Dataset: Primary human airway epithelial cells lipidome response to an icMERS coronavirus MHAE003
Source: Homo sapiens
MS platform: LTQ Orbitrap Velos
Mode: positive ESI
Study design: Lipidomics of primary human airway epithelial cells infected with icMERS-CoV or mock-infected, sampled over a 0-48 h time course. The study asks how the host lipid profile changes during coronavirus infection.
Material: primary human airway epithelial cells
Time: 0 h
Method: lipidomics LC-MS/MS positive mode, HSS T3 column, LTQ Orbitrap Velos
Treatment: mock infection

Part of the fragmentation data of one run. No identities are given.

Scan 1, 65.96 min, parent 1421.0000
Peak,Peak m/z,Rel. Int.
1,871.5763,999
2,845.7445,823
3,827.5947,577
4,846.5759,572
5,874.6646,540
6,854.5634,461
7,847.6453,453
8,834.7828,424
9,821.6102,381
10,1363.2512,293

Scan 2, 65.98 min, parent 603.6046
Peak,Peak m/z,Rel. Int.
1,603.6126,999
2,109.1009,948
3,95.0853,876
4,123.1165,802
5,137.1320,618
6,97.1010,613
7,111.1166,486
8,151.1477,387
9,135.1165,309
10,121.1008,293

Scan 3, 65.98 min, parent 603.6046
Peak,Peak m/z,Rel. Int.
1,585.7272,999
2,519.7392,137
3,449.5307,131
4,435.4916,130
5,477.5657,128
6,567.7142,115
7,463.5126,115
8,421.4544,113
9,505.5864,108
10,265.2895,94

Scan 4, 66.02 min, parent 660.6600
Peak,Peak m/z,Rel. Int.
1,642.7418,999
2,641.7732,456
3,293.3138,225
4,264.2783,207
5,265.2660,198
6,292.3210,180
7,630.7761,137
8,294.3174,76
9,629.7561,63
10,266.2893,63

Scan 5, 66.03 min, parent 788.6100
Peak,Peak m/z,Rel. Int.
1,184.1049,999
2,603.7019,590
3,770.8711,280
4,647.7650,260
5,769.8553,140
6,185.0700,56
7,365.3242,51
8,731.8414,46
9,732.7355,38
10,393.3849,37

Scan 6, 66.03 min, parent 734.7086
Peak,Peak m/z,Rel. Int.
1,184.0383,999
2,716.8115,888
3,717.7896,649
4,715.8577,425
5,676.7587,292
6,658.7793,288
7,699.7749,213
8,437.4396,168
9,463.4557,162
10,519.5756,143

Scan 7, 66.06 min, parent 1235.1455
Peak,Peak m/z,Rel. Int.
1,1217.1322,999
2,711.0443,698
3,711.9746,653
4,605.5857,387
5,603.4749,310
6,604.3475,226
7,632.4954,207
8,577.6359,206
9,524.7626,200
10,1208.1743,177

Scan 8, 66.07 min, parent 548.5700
Peak,Peak m/z,Rel. Int.
1,530.6531,999
2,282.2698,273
3,237.2305,214
4,296.3644,181
5,529.6739,139
6,292.3014,124
7,531.5175,105
8,520.7287,61
9,238.1978,60
10,293.3321,55

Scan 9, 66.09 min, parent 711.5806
Peak,Peak m/z,Rel. Int.
1,655.6476,999
2,654.9132,210
3,599.6255,121
4,656.4277,42
5,692.8342,27
6,693.8025,26

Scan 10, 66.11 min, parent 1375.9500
Peak,Peak m/z,Rel. Int.
1,1358.7850,999
2,1357.8893,862
3,1108.2222,626
4,1037.6196,454
5,1333.2603,443
6,734.5046,357
7,672.7296,352
8,865.8293,343
9,763.6565,312
10,791.7594,295

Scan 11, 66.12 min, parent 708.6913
Peak,Peak m/z,Rel. Int.
1,690.8260,999
2,652.6284,403
3,691.8026,346
4,651.6616,324
5,650.7531,304
6,439.4648,191
7,632.7513,175
8,689.8098,169
9,537.6920,107
10,673.8624,97

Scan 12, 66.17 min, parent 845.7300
Peak,Peak m/z,Rel. Int.
1,184.1017,999
2,827.9384,413
3,660.8066,403
4,185.0677,230
5,827.1995,75
6,186.0803,69
7,659.7462,43
8,789.8209,32
9,828.9421,28
10,800.0110,24

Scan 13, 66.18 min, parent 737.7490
Peak,Peak m/z,Rel. Int.
1,681.6760,999
2,719.8698,973
3,720.8704,208
4,679.7289,197
5,719.1370,169
6,702.8386,156
7,701.8796,94
8,625.7758,80
9,650.8994,69
10,677.9631,58

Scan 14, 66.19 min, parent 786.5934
Peak,Peak m/z,Rel. Int.
1,184.1050,999
2,768.8632,237
3,364.3228,207
4,392.3699,174
5,767.9659,174
6,423.4666,107
7,395.4592,59
8,645.6887,55
9,390.3053,50
10,727.7900,30

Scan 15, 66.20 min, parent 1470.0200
Peak,Peak m/z,Rel. Int.
1,1452.1138,999
2,876.5858,739
3,909.7380,677
4,897.6733,649
5,871.6658,556
6,851.6836,374
7,875.7919,340
8,1212.2181,315
9,877.6149,306
10,1367.4138,284

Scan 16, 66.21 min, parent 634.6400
Peak,Peak m/z,Rel. Int.
1,265.2713,999
2,264.2680,722
3,266.2746,349
4,283.2819,220
5,282.2785,164
6,253.2713,121
7,252.2680,96
8,284.2849,78
9,616.6301,62
10,254.2746,39

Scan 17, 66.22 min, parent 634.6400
Peak,Peak m/z,Rel. Int.
1,616.7026,999
2,265.2589,440
3,264.2738,332
4,266.2525,166
5,604.7374,151
6,615.8000,103
7,617.3875,48
8,283.2703,44
9,282.2485,38
10,369.4270,37

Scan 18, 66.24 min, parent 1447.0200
Peak,Peak m/z,Rel. Int.
1,871.6694,999
2,872.5956,672
3,854.5247,588
4,853.5254,408
5,576.5510,175
6,575.6672,135
7,881.6433,125
8,900.6844,118
9,899.6724,109
10,847.6298,92

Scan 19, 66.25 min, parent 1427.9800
Peak,Peak m/z,Rel. Int.
1,852.6740,999
2,851.6777,893
3,850.7095,432
4,576.6858,320
5,853.7334,311
6,577.6503,297
7,849.5687,268
8,575.6638,178
9,578.7031,147
10,880.6917,127

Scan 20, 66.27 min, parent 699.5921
Peak,Peak m/z,Rel. Int.
1,429.3767,999
2,357.3271,462
3,681.7478,423
4,681.1171,168
5,375.3388,151
6,269.2831,59
7,447.3839,33
8,430.1789,30
9,385.3600,30

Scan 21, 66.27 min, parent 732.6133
Peak,Peak m/z,Rel. Int.
1,120.9950,999
2,184.0727,307
3,102.9846,250
4,193.0159,181
5,97.1010,27
6,211.0260,23
7,111.1166,23

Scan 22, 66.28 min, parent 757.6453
Peak,Peak m/z,Rel. Int.
1,739.8668,999
2,699.7649,778
3,644.8016,175
4,738.8976,150
5,701.7991,145
6,740.8276,131
7,645.7517,119
8,721.9341,98
9,640.7808,94
10,626.8619,93

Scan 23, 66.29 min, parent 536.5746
Peak,Peak m/z,Rel. Int.
1,519.3112,999
2,518.6242,852
3,268.3033,538
4,503.1725,353
5,280.9456,257
6,326.3826,117

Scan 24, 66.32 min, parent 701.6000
Peak,Peak m/z,Rel. Int.
1,430.3625,999
2,431.3616,879
3,683.7304,742
4,682.6736,650
5,429.3891,557
6,358.3320,464
7,359.3356,323
8,357.3438,306
9,376.3445,128
10,377.4000,112

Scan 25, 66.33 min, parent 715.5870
Peak,Peak m/z,Rel. Int.
1,463.3171,999
2,373.2798,565
3,445.2968,373
4,697.7765,119
5,211.0005,108
6,192.9735,106
7,253.2502,55
8,251.1460,41
9,658.6680,37
10,696.7849,35

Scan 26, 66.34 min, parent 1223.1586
Peak,Peak m/z,Rel. Int.
1,698.8749,999
2,697.9318,506
3,699.9823,235
4,696.8628,183
5,526.7571,142
6,525.7965,125
7,524.7711,113
8,1111.2555,83
9,1205.1736,77
10,613.0076,75

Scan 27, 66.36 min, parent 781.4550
Peak,Peak m/z,Rel. Int.
1,389.4679,999
2,764.3328,744
3,340.0560,359
4,725.7567,108
5,762.7648,79
6,693.6353,48
7,390.0911,45
8,291.3542,42
9,388.4026,28
10,694.7737,25

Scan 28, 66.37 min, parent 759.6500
Peak,Peak m/z,Rel. Int.
1,741.9113,999
2,184.1396,366
3,701.8068,215
4,741.0023,206
5,703.8335,143
6,723.8766,132
7,743.0032,115
8,185.1955,114
9,503.3400,107
10,700.8408,86

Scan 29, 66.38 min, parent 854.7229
Peak,Peak m/z,Rel. Int.
1,699.7021,999
2,713.7542,526
3,836.9342,374
4,184.0111,346
5,742.7157,127
6,835.9969,77
7,699.0168,64
8,837.7867,64
9,795.9265,64
10,713.0381,55

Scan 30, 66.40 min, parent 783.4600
Peak,Peak m/z,Rel. Int.
1,389.4242,999
2,766.3402,923
3,408.4736,495
4,340.1596,236
5,764.9645,230
6,342.1942,224
7,341.1083,195
8,767.2991,88
9,652.9870,87
10,724.6793,78

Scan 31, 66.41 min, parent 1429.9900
Peak,Peak m/z,Rel. Int.
1,1396.5201,999
2,1412.6000,900
3,851.5778,856
4,852.7634,653
5,853.6678,647
6,627.7292,638
7,1258.4078,615
8,1411.4347,591
9,839.9254,590
10,603.6550,503

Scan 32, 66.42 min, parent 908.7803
Peak,Peak m/z,Rel. Int.
1,890.9558,999
2,524.7300,858
3,210.1877,618
4,857.9147,445
5,890.0908,384
6,873.8702,359
7,891.8873,312
8,525.6996,291
9,849.7054,244
10,753.7117,232

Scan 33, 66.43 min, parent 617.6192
Peak,Peak m/z,Rel. Int.
1,599.7477,999
2,561.7010,106
3,407.4640,103
4,365.3783,97
5,581.7328,97
6,393.4737,94
7,571.8165,88
8,281.2154,86
9,267.2781,86
10,559.6077,85

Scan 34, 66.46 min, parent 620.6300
Peak,Peak m/z,Rel. Int.
1,592.7311,999
2,602.7065,714
3,265.2278,175
4,323.3334,136
5,603.7130,85
6,321.3130,72
7,584.7691,68
8,298.3501,64
9,562.6664,63
10,356.4413,44

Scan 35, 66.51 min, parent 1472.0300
Peak,Peak m/z,Rel. Int.
1,897.5737,999
2,871.5647,854
3,879.5889,294
4,853.6332,245
5,898.6079,167
6,899.6731,159
7,575.6069,142
8,881.6951,107
9,851.6212,98
10,869.6141,96

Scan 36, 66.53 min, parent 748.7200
Peak,Peak m/z,Rel. Int.
1,563.7062,999
2,562.7557,787
3,185.1299,101
4,730.8829,85
5,578.7816,58
6,564.3108,50
7,675.6953,39
8,184.1355,37
9,546.7465,32
10,352.4051,30

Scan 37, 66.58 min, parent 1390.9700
Peak,Peak m/z,Rel. Int.
1,1330.8252,999
2,1373.4497,964
3,802.6562,795
4,803.6444,633
5,841.3533,548
6,806.6656,519
7,781.5208,509
8,734.7777,498
9,867.8008,494
10,1201.2946,451

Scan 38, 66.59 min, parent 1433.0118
Peak,Peak m/z,Rel. Int.
1,1415.4265,999
2,1414.4375,781
3,858.7526,483
4,804.8757,480
5,822.8083,453
6,871.5492,346
7,857.7300,294
8,987.0813,293
9,869.9686,288
10,1263.0984,276

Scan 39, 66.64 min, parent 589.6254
Peak,Peak m/z,Rel. Int.
1,571.6768,999
2,570.7460,126
3,553.6942,104
4,572.6617,92
5,268.2718,91
6,529.6085,77
7,151.1243,58
8,533.6015,56
9,193.1704,52
10,251.2900,46

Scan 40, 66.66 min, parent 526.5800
Peak,Peak m/z,Rel. Int.
1,526.5823,999
2,297.3338,122
3,269.3028,113
4,268.2993,83
5,507.5682,80
6,296.3304,77
7,508.5717,60
8,298.3369,35
9,270.3062,28
10,301.3289,14

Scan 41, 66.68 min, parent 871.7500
Peak,Peak m/z,Rel. Int.
1,184.0690,999
2,853.9084,681
3,615.6765,226
4,686.7500,142
5,185.0694,141
6,852.9680,122
7,814.0413,52
8,815.8376,47
9,559.6346,42
10,811.9000,32

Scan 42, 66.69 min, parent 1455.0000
Peak,Peak m/z,Rel. Int.
1,853.7017,999
2,850.6598,890
3,849.6553,799
4,852.5994,769
5,851.6781,716
6,877.6788,615
7,866.5402,515
8,880.6129,486
9,1172.8289,428
10,879.6444,386

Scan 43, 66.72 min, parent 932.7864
Peak,Peak m/z,Rel. Int.
1,184.0727,999
2,100.1123,42
3,124.9991,31
4,499.4562,29
5,500.4622,21

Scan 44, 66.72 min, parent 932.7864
Peak,Peak m/z,Rel. Int.
1,897.8915,999
2,881.8730,787
3,914.9708,727
4,615.6000,288
5,915.9055,264
6,879.9351,262
7,603.6614,222
8,913.9973,198
9,897.0388,146
10,633.7252,136

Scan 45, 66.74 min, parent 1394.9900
Peak,Peak m/z,Rel. Int.
1,1377.4111,999
2,848.6938,628
3,821.6807,395
4,1376.4023,327
5,630.6467,311
6,1363.5155,268
7,786.7915,247
8,847.6610,243
9,1192.4023,240
10,808.9073,236

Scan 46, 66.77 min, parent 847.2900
Peak,Peak m/z,Rel. Int.
1,369.1437,999
2,295.1053,888
3,221.0635,843
4,370.1446,679
5,296.1135,530
6,830.4680,397
7,207.0144,365
8,222.0663,330
9,281.0322,291
10,184.0590,290

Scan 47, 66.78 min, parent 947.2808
Peak,Peak m/z,Rel. Int.
1,930.0872,999
2,930.9897,566
3,550.7468,329
4,577.7460,210
5,890.0289,180
6,912.9036,148
7,615.6674,129
8,726.6508,120
9,892.0331,119
10,837.0509,112

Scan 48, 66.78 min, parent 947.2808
Peak,Peak m/z,Rel. Int.
1,930.0039,999
2,928.9031,922
3,911.0951,228
4,888.9231,210
5,870.9430,186
6,896.1487,185
7,551.7773,171
8,911.9596,167
9,888.0870,164
10,889.8529,161

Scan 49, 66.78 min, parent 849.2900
Peak,Peak m/z,Rel. Int.
1,221.0838,999
2,225.0423,884
3,149.0445,742
4,239.0943,699
5,274.9685,454
6,222.0841,427
7,299.0611,405
8,184.0726,393
9,575.5017,348
10,167.0548,346

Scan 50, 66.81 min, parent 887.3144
Peak,Peak m/z,Rel. Int.
1,184.0726,999
2,622.6446,72
3,650.3259,56
4,643.7887,55
5,306.6764,54
6,800.7373,52
7,106.9013,51
8,150.9573,48
9,267.9426,44

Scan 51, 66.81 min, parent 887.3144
Peak,Peak m/z,Rel. Int.
1,868.9677,999
2,869.9315,777
3,826.9438,182
4,828.9905,181
5,870.8740,155
6,774.8578,151
7,827.9590,141
8,841.0903,129
9,831.8896,128
10,184.1000,119

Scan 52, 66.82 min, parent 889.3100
Peak,Peak m/z,Rel. Int.
1,871.0123,999
2,872.0243,916
3,873.1080,306
4,831.0006,263
5,802.0540,219
6,775.9288,215
7,854.0005,191
8,832.0730,188
9,833.9923,170
10,833.1321,165

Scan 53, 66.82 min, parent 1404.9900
Peak,Peak m/z,Rel. Int.
1,829.2754,999
2,1387.2745,950
3,1386.4377,831
4,1199.4957,808
5,854.7257,798
6,551.5719,779
7,603.8446,778
8,898.0685,612
9,656.5939,596
10,1389.4946,592

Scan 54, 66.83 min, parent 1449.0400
Peak,Peak m/z,Rel. Int.
1,873.6725,999
2,874.6201,624
3,850.7499,597
4,875.7299,537
5,601.6833,516
6,872.6708,382
7,848.5375,316
8,854.7241,316
9,856.7067,313
10,876.6821,281

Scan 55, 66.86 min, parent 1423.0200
Peak,Peak m/z,Rel. Int.
1,849.6450,999
2,848.7408,887
3,847.6007,715
4,850.5428,686
5,875.7404,322
6,575.6541,313
7,573.5720,258
8,876.6814,250
9,846.6599,246
10,1404.6715,225

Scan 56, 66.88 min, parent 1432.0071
Peak,Peak m/z,Rel. Int.
1,1414.5031,999
2,855.4187,581
3,1066.9452,481
4,826.7205,460
5,1371.8892,376
6,1402.4852,360
7,1330.3361,344
8,981.0951,316
9,828.8164,301
10,1262.4769,290

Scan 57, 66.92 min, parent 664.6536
Peak,Peak m/z,Rel. Int.
1,608.4802,999
2,646.7567,565
3,552.4166,153
4,607.5573,117
5,647.7081,85
6,629.7386,46
7,551.4316,44
8,609.3070,33
9,645.8772,31
10,606.8573,25

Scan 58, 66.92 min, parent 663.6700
Peak,Peak m/z,Rel. Int.
1,607.4803,999
2,551.4088,180
3,645.7742,83
4,646.7755,29
5,608.4186,29
6,644.8866,25

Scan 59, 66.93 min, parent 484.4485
Peak,Peak m/z,Rel. Int.
1,484.4488,999
2,398.3400,13
3,399.3486,12

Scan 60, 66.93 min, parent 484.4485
Peak,Peak m/z,Rel. Int.
1,465.5693,999
2,287.2993,564
3,207.2204,540
4,467.4189,518

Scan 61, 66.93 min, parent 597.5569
Peak,Peak m/z,Rel. Int.
1,597.5588,999
2,201.1267,221
3,541.3788,105
4,173.0954,24
5,219.1373,21
6,243.1734,16
7,485.3157,9
8,261.1843,9
9,149.0591,6
10,578.6200,5

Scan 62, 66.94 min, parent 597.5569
Peak,Peak m/z,Rel. Int.
1,541.4836,999
2,201.1015,616
3,579.6772,257
4,542.4583,240
5,173.0760,195
6,578.7928,146
7,580.6736,84
8,243.2598,70
9,219.1213,64
10,145.0703,55

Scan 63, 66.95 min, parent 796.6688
Peak,Peak m/z,Rel. Int.
1,184.0728,999
2,778.7060,119
3,294.3125,75
4,745.5106,51
5,629.5170,36
6,149.0582,33
7,147.9713,33
8,740.5830,31
9,733.2623,29
10,252.9890,28

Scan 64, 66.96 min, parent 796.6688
Peak,Peak m/z,Rel. Int.
1,778.8726,999
2,655.6564,267
3,740.7512,200
4,763.7168,197
5,779.8181,141
6,709.7797,136
7,184.0430,131
8,777.8800,113
9,679.9657,102
10,736.9463,96

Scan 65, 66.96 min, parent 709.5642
Peak,Peak m/z,Rel. Int.
1,654.5073,999
2,653.5032,519
3,598.4445,256
4,597.4417,167
5,709.5653,41
6,127.0749,30
7,482.4550,23
8,542.3804,22

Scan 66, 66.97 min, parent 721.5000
Peak,Peak m/z,Rel. Int.
1,184.0727,999
2,185.0764,80
3,397.2716,46
4,109.1013,24

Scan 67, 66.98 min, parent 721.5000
Peak,Peak m/z,Rel. Int.
1,703.8011,999
2,702.8311,947
3,184.0609,550
4,550.6932,249
5,704.9313,180
6,590.8183,167
7,549.7260,167
8,397.3590,141
9,663.8203,128
10,686.8835,117

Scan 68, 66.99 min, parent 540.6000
Peak,Peak m/z,Rel. Int.
1,521.8196,999
2,522.7890,115

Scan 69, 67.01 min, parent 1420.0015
Peak,Peak m/z,Rel. Int.
1,1403.6476,999
2,1153.2506,232
3,1229.0876,217
4,1387.1764,216
5,863.0010,211
6,779.2676,208
7,1061.5851,178
8,875.6533,140
9,567.3845,132
10,1047.1539,124

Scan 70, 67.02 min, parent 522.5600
Peak,Peak m/z,Rel. Int.
1,504.6504,999
2,503.7410,376

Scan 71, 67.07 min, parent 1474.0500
Peak,Peak m/z,Rel. Int.
1,899.6176,999
2,871.6088,862
3,881.6367,434
4,853.6108,387
5,603.7665,184
6,575.5321,155
7,1456.1763,85
8,601.6575,74
9,882.6738,68
10,1219.9285,63

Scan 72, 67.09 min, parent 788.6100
Peak,Peak m/z,Rel. Int.
1,184.0947,999
2,770.9020,376
3,603.6774,370
4,769.9407,272
5,185.1021,76
6,771.9205,52
7,364.3416,51
8,732.7668,46
9,392.3979,41
10,730.8420,37

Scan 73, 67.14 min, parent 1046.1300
Peak,Peak m/z,Rel. Int.
1,487.5077,999
2,550.7275,369
3,459.3812,364
4,1028.1127,320
5,496.6707,226
6,522.6510,186
7,603.7448,92
8,1029.1453,88
9,986.3608,86
10,485.5794,86

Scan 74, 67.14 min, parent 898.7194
Peak,Peak m/z,Rel. Int.
1,183.9930,999
2,881.0277,530
3,880.0115,294
4,713.8099,214
5,616.6918,135
6,641.6467,109
7,615.6276,108
8,786.8722,96
9,840.9493,86
10,634.7483,85

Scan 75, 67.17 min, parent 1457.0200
Peak,Peak m/z,Rel. Int.
1,880.6869,999
2,851.7573,747
3,852.7484,608
4,853.5006,514
5,850.5989,493
6,882.6735,489
7,578.7039,412
8,1438.8011,323
9,603.7036,321
10,879.6411,294

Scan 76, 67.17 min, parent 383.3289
Peak,Peak m/z,Rel. Int.
1,365.4223,999
2,327.1277,580
3,247.2756,180
4,157.1659,169
5,163.1322,127
6,324.3397,62
7,243.2683,52
8,297.3412,50
9,271.2869,47
10,149.1687,47

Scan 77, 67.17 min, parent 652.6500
Peak,Peak m/z,Rel. Int.
1,634.6476,999
2,284.2941,633
3,302.3047,409
4,266.2837,206
5,368.3877,146
6,616.6354,143
7,356.3878,59
8,328.3563,55
9,95.0856,47
10,400.3770,44

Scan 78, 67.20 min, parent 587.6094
Peak,Peak m/z,Rel. Int.
1,569.6717,999
2,531.5078,178
3,191.1494,100
4,551.7126,81
5,529.7158,73
6,167.0729,73
7,570.5555,69
8,530.7687,56
9,568.6985,52
10,149.0579,41

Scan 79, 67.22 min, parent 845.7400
Peak,Peak m/z,Rel. Int.
1,184.0558,999
2,660.7247,399
3,827.9293,394
4,704.8442,249
5,184.9137,119
6,827.0311,83
7,589.7319,69
8,659.8394,59
9,829.0021,37
10,788.0000,34

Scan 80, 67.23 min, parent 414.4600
Peak,Peak m/z,Rel. Int.
1,301.3285,999
2,283.3181,685
3,300.3249,370
4,414.4565,353
5,302.3315,337
6,285.3335,321
7,282.3145,274
8,284.3227,245
9,286.3367,91
10,369.4272,36

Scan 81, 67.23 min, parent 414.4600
Peak,Peak m/z,Rel. Int.
1,283.3492,999
2,301.3391,979
3,284.3138,683
4,300.3410,384
5,285.3417,372
6,302.3091,113
7,286.3239,34

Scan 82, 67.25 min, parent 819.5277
Peak,Peak m/z,Rel. Int.
1,463.5020,999
2,445.4985,598
3,801.9111,587
4,800.9735,398
5,634.7781,350
6,184.0053,192
7,321.9764,179
8,633.7672,172
9,802.5886,159
10,763.7876,94

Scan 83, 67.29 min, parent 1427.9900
Peak,Peak m/z,Rel. Int.
1,851.6021,999
2,850.5959,939
3,852.6725,596
4,853.7295,423
5,824.5559,380
6,849.5726,370
7,879.5886,348
8,578.7235,341
9,577.6749,337
10,878.6720,302

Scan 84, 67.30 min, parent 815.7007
Peak,Peak m/z,Rel. Int.
1,184.0326,999
2,759.6880,794
3,797.8287,705
4,392.2984,379
5,364.2703,282
6,393.3345,238
7,424.4401,182
8,630.7536,150
9,365.2984,145
10,452.4809,113

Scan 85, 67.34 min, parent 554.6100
Peak,Peak m/z,Rel. Int.
1,297.3340,999
2,554.6136,999
3,296.3308,727
4,535.6002,358
5,298.3374,164
6,536.6041,155
7,301.3290,118
8,300.3255,92
9,283.3186,39
10,282.3152,32

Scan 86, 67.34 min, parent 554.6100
Peak,Peak m/z,Rel. Int.
1,535.9299,999
2,536.8562,62

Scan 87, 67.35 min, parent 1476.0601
Peak,Peak m/z,Rel. Int.
1,875.7438,999
2,901.6823,618
3,873.6550,453
4,601.7100,373
5,849.5778,317
6,903.6277,284
7,872.6760,283
8,899.7750,267
9,877.6293,264
10,900.6554,258

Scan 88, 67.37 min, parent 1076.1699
Peak,Peak m/z,Rel. Int.
1,552.6060,999
2,524.5751,942
3,538.5903,145
4,296.3300,51

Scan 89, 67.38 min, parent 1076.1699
Peak,Peak m/z,Rel. Int.
1,552.7217,999
2,524.7025,894
3,538.6986,128
4,553.5411,43
5,525.7151,30

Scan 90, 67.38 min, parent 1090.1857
Peak,Peak m/z,Rel. Int.
1,552.6064,999
2,538.5909,957
3,553.6097,120
4,539.5943,116
5,296.3303,53

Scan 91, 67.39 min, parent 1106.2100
Peak,Peak m/z,Rel. Int.
1,553.6092,999
2,554.6123,580
3,552.6063,506
4,296.3300,216
5,297.3342,159
6,534.5968,38
7,538.5925,36
8,524.5704,32
9,359.2478,26
10,276.0703,25

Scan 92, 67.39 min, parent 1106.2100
Peak,Peak m/z,Rel. Int.
1,553.8776,999
2,553.1471,876
3,554.6390,567
4,555.6672,49

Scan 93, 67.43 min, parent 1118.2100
Peak,Peak m/z,Rel. Int.
1,552.6058,999
2,566.6266,342
3,553.6101,290
4,565.6075,234
5,554.6108,144
6,564.6104,85
7,616.2672,79
8,311.0930,78
9,1050.7108,72
10,744.2051,65

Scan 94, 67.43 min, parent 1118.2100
Peak,Peak m/z,Rel. Int.
1,552.7177,999
2,566.7085,726
3,565.7220,199
4,553.7039,190
5,554.6813,94
6,564.7061,81
7,1086.0328,70
8,580.8246,35

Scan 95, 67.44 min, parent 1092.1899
Peak,Peak m/z,Rel. Int.
1,553.6090,999
2,539.5934,970
3,554.6122,531
4,538.5900,507
5,540.5965,471
6,552.6055,462
7,296.3301,52
8,297.3334,35

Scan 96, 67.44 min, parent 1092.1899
Peak,Peak m/z,Rel. Int.
1,553.7402,999
2,539.7333,918
3,552.7548,572
4,538.7406,569
5,554.7295,391
6,540.7004,353

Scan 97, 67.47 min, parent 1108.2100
Peak,Peak m/z,Rel. Int.
1,554.6123,999
2,553.6087,687
3,555.6161,611
4,556.6190,170
5,552.6075,135
6,297.3329,35
7,298.3392,23

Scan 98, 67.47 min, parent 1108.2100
Peak,Peak m/z,Rel. Int.
1,554.7554,999
2,555.7438,690
3,553.7688,682
4,552.7419,180
5,556.7228,165

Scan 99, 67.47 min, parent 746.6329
Peak,Peak m/z,Rel. Int.
1,184.0726,999
2,552.6051,146
3,605.5488,55
4,124.9995,25

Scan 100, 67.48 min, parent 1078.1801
Peak,Peak m/z,Rel. Int.
1,553.6091,999
2,525.5784,977
3,554.6123,517
4,524.5748,496
5,552.6058,478
6,526.5815,477
7,296.3299,67
8,297.3332,54
9,535.5997,22
10,268.2990,21

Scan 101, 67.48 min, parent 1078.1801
Peak,Peak m/z,Rel. Int.
1,553.7212,999
2,525.7245,901
3,552.7482,579
4,524.7346,548
5,554.6971,488
6,526.7036,356
7,555.4331,36
8,527.3513,21

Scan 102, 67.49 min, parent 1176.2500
Peak,Peak m/z,Rel. Int.
1,623.7625,999
2,624.7496,750
3,622.7563,491
4,552.7097,219
5,553.7240,170
6,554.7600,75
7,625.4926,36
8,323.3590,26
9,267.2264,21

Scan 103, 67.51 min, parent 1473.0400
Peak,Peak m/z,Rel. Int.
1,899.6311,999
2,872.4834,554
3,871.6532,511
4,1064.1549,455
5,1455.0605,441
6,897.5719,423
7,366.4390,324
8,766.8414,266
9,604.9578,263
10,898.5425,210

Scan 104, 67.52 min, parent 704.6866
Peak,Peak m/z,Rel. Int.
1,184.0726,999
2,185.0766,130
3,264.2678,89
4,123.1167,50
5,109.1007,50
6,686.6832,48
7,97.1010,42
8,340.2899,41
9,339.2887,34
10,95.0850,32

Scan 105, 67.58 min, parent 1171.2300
Peak,Peak m/z,Rel. Int.
1,1153.2665,999
2,1139.2592,918
3,610.6855,629
4,618.5856,560
5,919.8007,547
6,619.6863,488
7,584.6032,450
8,566.4538,366
9,620.6454,354
10,612.4177,348

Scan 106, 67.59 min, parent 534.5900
Peak,Peak m/z,Rel. Int.
1,296.5374,999

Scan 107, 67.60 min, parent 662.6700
Peak,Peak m/z,Rel. Int.
1,265.2712,999
2,264.2679,782
3,266.2745,320
4,283.2819,207
5,282.2785,166
6,293.3025,132
7,644.6622,131
8,253.2709,107
9,292.2993,99
10,252.2681,93

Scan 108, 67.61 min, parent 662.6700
Peak,Peak m/z,Rel. Int.
1,644.7569,999
2,265.2537,313
3,264.2429,245
4,643.7748,205
5,632.7468,127
6,266.2650,88
7,293.2601,49
8,631.7774,38
9,282.2773,37
10,292.3266,36

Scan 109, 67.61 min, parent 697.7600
Peak,Peak m/z,Rel. Int.
1,552.6061,999
2,146.1535,367
3,454.4607,144
4,408.4550,88
5,440.4449,74
6,455.4640,71
7,409.4584,37
8,441.4484,30
9,641.5026,30
10,678.7092,27

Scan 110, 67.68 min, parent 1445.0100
Peak,Peak m/z,Rel. Int.
1,867.6285,999
2,1427.2614,593
3,868.8820,569
4,753.7803,445
5,871.5098,376
6,870.1447,251
7,1418.5753,245
8,893.3407,239
9,1426.3298,236
10,1179.1615,236

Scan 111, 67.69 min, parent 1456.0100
Peak,Peak m/z,Rel. Int.
1,851.6168,999
2,852.6659,958
3,879.7858,791
4,877.6906,719
5,878.7560,677
6,604.6163,630
7,880.7429,468
8,853.6978,462
9,850.6865,461
10,577.6716,370

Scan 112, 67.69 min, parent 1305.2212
Peak,Peak m/z,Rel. Int.
1,753.9332,999
2,1287.2773,727
3,752.8148,346
4,720.6699,342
5,678.7305,285
6,702.6587,263
7,552.7743,252
8,694.5728,248
9,1287.9144,223
10,1247.2443,206

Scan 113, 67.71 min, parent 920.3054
Peak,Peak m/z,Rel. Int.
1,221.0834,999
2,225.0420,919
3,239.0939,714
4,299.0604,545
5,149.0443,523
6,295.1017,308
7,281.0500,285
8,167.0550,231
9,355.0685,142
10,369.1207,105

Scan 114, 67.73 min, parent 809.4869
Peak,Peak m/z,Rel. Int.
1,435.4738,999
2,417.4923,482
3,792.5392,211
4,340.0192,133
5,791.8986,130
6,753.6381,67
7,790.9832,65
8,749.6173,44
9,750.6210,33
10,436.4394,22

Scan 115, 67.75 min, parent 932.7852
Peak,Peak m/z,Rel. Int.
1,915.0902,999
2,897.8502,922
3,881.9783,807
4,577.6061,735
5,914.1681,461
6,916.0092,375
7,879.9656,310
8,631.7351,246
9,605.7646,205
10,615.6512,174

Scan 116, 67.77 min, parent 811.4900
Peak,Peak m/z,Rel. Int.
1,435.4565,999
2,437.5144,917
3,793.9075,624
4,436.5029,617
5,419.5110,538
6,794.5446,470
7,417.4538,453
8,792.8845,261
9,340.0726,188
10,752.7313,184

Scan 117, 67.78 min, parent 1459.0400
Peak,Peak m/z,Rel. Int.
1,883.1956,999
2,855.8093,730
3,848.6456,619
4,1377.8043,497
5,1095.2198,437
6,872.7871,381
7,761.7489,381
8,849.9366,358
9,1441.0297,355
10,1048.0966,300

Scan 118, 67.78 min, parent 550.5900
Peak,Peak m/z,Rel. Int.
1,294.1151,999
2,486.1399,783
3,151.1588,778
4,297.8304,762
5,98.1295,740
6,128.0221,736
7,469.1692,731
8,231.8243,666
9,217.0761,658
10,136.9328,600
